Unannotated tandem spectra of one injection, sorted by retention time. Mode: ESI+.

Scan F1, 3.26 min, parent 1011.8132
• 667.5174 → 1000
• 1011.8074 → 804
• 727.5339 → 102
• 951.7928 → 101
• 951.7343 → 26
• 951.6846 → 23
• 685.5295 → 21

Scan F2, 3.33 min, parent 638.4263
• 638.4243 → 1000
• 59.0629 → 226
• 578.1918 → 14
• 582.2892 → 13
• 582.2688 → 10
• 354.1907 → 8
• 636.3716 → 6

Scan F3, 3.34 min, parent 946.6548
• 602.3554 → 1000
• 946.6433 → 123
• 695.2682 → 53
• 555.2860 → 47
• 842.4104 → 29

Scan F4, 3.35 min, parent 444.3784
• 444.3730 → 1000
• 59.0642 → 838
• 324.2293 → 421
• 402.2789 → 156
• 297.9691 → 151
• 323.2305 → 140
• 310.2140 → 114
• 384.2490 → 96
• 342.2506 → 90
• 383.2545 → 76
• 342.2302 → 72
• 338.0201 → 54
• 384.2396 → 38
• 185.1166 → 27
• 127.1173 → 22
• 315.1804 → 17

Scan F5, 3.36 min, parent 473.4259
• 88.1127 → 1000
• 414.2728 → 885
• 413.2686 → 758
• 59.0635 → 720
• 473.4194 → 193
• 413.2938 → 180
• 328.2611 → 97

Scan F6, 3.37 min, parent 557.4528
• 557.4470 → 1000
• 59.0632 → 795
• 357.0804 → 326
• 540.2832 → 314
• 374.0967 → 218
• 373.1133 → 217
• 539.1454 → 209
• 356.0681 → 127
• 59.0838 → 17

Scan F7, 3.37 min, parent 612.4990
• 612.5045 → 1000
• 595.4808 → 142
• 595.4598 → 82
• 553.2493 → 62
• 355.0668 → 60
• 456.9939 → 56
• 457.0301 → 56
• 577.4667 → 51
• 487.0503 → 47
• 595.4354 → 39
• 133.0871 → 24
• 505.0663 → 24
• 177.1103 → 21
• 177.1234 → 21
• 356.0614 → 20
• 313.3134 → 16
• 89.0640 → 15
• 487.0817 → 12
• 475.0127 → 12
• 357.3156 → 10
• 357.0621 → 10

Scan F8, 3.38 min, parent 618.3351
• 618.3321 → 1000
• 88.1142 → 172
• 601.3442 → 34
• 514.2008 → 31
• 541.2857 → 28
• 583.0968 → 17
• 583.2706 → 17
• 498.1848 → 15
• 119.0853 → 15

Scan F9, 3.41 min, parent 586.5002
• 569.3813 → 1000
• 586.4990 → 398
• 88.1136 → 293
• 119.0853 → 176
• 425.3608 → 101
• 289.2540 → 69
• 569.4362 → 52
• 135.0800 → 51
• 327.2490 → 41
• 435.3015 → 40
• 551.3945 → 34
• 413.2766 → 29
• 327.2618 → 29
• 281.1386 → 27
• 542.2067 → 26
• 133.0920 → 20
• 59.0617 → 20
• 155.1808 → 20

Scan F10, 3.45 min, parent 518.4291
• 357.2889 → 1000
• 518.4252 → 865
• 356.2843 → 645
• 329.2566 → 583
• 328.2586 → 463
• 355.2841 → 389
• 327.2523 → 274
• 483.3256 → 216
• 438.3708 → 176
• 357.2417 → 133
• 399.2658 → 98
• 127.1115 → 78
• 156.1431 → 70
• 155.1447 → 70
• 477.1939 → 61
• 399.2823 → 56
• 371.2422 → 54
• 119.0828 → 46
• 57.0709 → 42
• 128.1136 → 32
• 329.2791 → 25

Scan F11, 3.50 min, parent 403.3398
• 385.3386 → 1000
• 280.9218 → 519
• 385.3227 → 451
• 256.9310 → 144
• 101.0582 → 120
• 280.9415 → 100
• 195.1081 → 84
• 194.9327 → 84
• 343.2476 → 56
• 298.9380 → 52
• 212.9357 → 44

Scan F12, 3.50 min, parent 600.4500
• 600.4484 → 1000
• 177.0896 → 437
• 439.3768 → 138
• 327.2528 → 88
• 415.2351 → 78
• 411.3454 → 71
• 133.0649 → 40
• 383.3053 → 33
• 532.2819 → 28
• 119.0898 → 22
• 355.2874 → 18
• 463.3286 → 15
• 102.1314 → 15
• 127.1160 → 11
• 210.1098 → 10

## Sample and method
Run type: pooled QC
Method: positive mode
Data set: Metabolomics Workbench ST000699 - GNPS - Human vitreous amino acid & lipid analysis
